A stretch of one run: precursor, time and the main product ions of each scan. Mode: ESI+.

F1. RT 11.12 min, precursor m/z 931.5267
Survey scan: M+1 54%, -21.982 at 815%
m/e: 268.9778 286.9897 305.0005 465.2350 485.2016 654.5506 931.5303
int: 5 100 5 3 4 5 12

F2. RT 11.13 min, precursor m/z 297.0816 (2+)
m/e: 266.9982 281.0500 283.0296 299.0608
int: 3 10 19 100

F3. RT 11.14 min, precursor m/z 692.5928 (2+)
m/e: 86.0962 124.9996 184.0730 270.3055
int: 7 3 100 7

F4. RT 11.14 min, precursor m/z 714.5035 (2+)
m/e: 57.0701 69.0698 71.0728 71.0853 81.0698 85.1011 86.0962 95.0854 97.1015 109.1012 123.1165 146.9814 225.2220 509.4562 531.4360 655.4265
int: 10 3 4 13 5 5 33 8 4 5 5 100 3 23 35 11

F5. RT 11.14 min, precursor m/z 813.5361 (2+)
m/e: 57.0699 67.0541 69.0697 71.0852 79.0541 81.0697 83.0854 85.1009 91.0542 93.0695 95.0852 97.1012 105.0696 113.0311 119.0851 120.9658 121.1009 135.1170 184.0731 207.9977 211.0077 339.2880 341.3045 342.3054 603.5295 625.5165 627.5279 628.5301
int: 11 10 8 6 6 14 6 7 5 5 18 5 6 8 7 36 4 5 9 4 100 4 17 5 12 13 10 7

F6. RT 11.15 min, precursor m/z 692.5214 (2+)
m/e: 86.0962 124.9996 184.0731 270.3054
int: 7 4 100 3

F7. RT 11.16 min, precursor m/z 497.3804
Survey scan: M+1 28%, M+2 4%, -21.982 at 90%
m/e: 56.0983 68.2181 92.6502 497.3779
int: 21 24 33 100

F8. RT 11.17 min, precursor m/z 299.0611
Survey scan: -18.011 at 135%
m/e: 59.9622 73.0467 81.0777 91.0574 135.0030 152.9556 166.8900 227.0403 267.0178 268.9958 283.0484 285.0273 299.0614
int: 4 8 4 14 5 5 5 9 8 24 54 100 27

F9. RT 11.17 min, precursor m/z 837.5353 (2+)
m/e: 67.0541 69.0697 71.0853 79.0542 81.0698 85.1010 91.0541 93.0699 95.0851 105.0694 109.1011 113.0312 117.0696 119.0853 120.9658 146.9815 184.0733 207.9973 210.0052 211.0078 341.3042 356.2413 569.4516 627.5326 649.5128 651.5303 652.5341 747.4888
int: 8 5 8 4 9 7 8 6 11 4 6 8 4 7 37 10 6 6 4 100 10 4 4 7 15 12 5 5

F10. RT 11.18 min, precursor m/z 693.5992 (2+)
m/e: 86.0963 124.9997 184.0731 185.0768 259.3118 271.3118 289.3226 513.5364
int: 7 3 100 16 6 64 6 3

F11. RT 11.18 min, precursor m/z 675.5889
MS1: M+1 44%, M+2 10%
m/e: 184.0736 259.3120 271.3117 289.3224
int: 5 9 100 9

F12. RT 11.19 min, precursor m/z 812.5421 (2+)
m/e: 57.0700 67.0541 69.0699 71.0854 79.0540 81.0697 83.0852 85.1010 91.0542 93.0697 95.0853 97.1008 105.0696 109.1010 119.0854 120.9658 121.1009 123.1166 131.0853 133.1008 146.9811 184.0725 203.1789 207.9978 209.0007 210.0040 341.3040 627.5320
int: 35 24 23 31 15 39 20 20 13 18 39 20 11 24 19 14 12 15 14 20 19 20 23 14 17 22 100 91

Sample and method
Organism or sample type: Homo sapiens
Acquired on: Thermo Q Exactive Orbitrap
Material: lung cancer cells
Genotype: wild type
Method: reversed phase C18, positive mode
Treatment: 13C3 serine tracer
Time: 24 hours
Strain: A549
Dataset: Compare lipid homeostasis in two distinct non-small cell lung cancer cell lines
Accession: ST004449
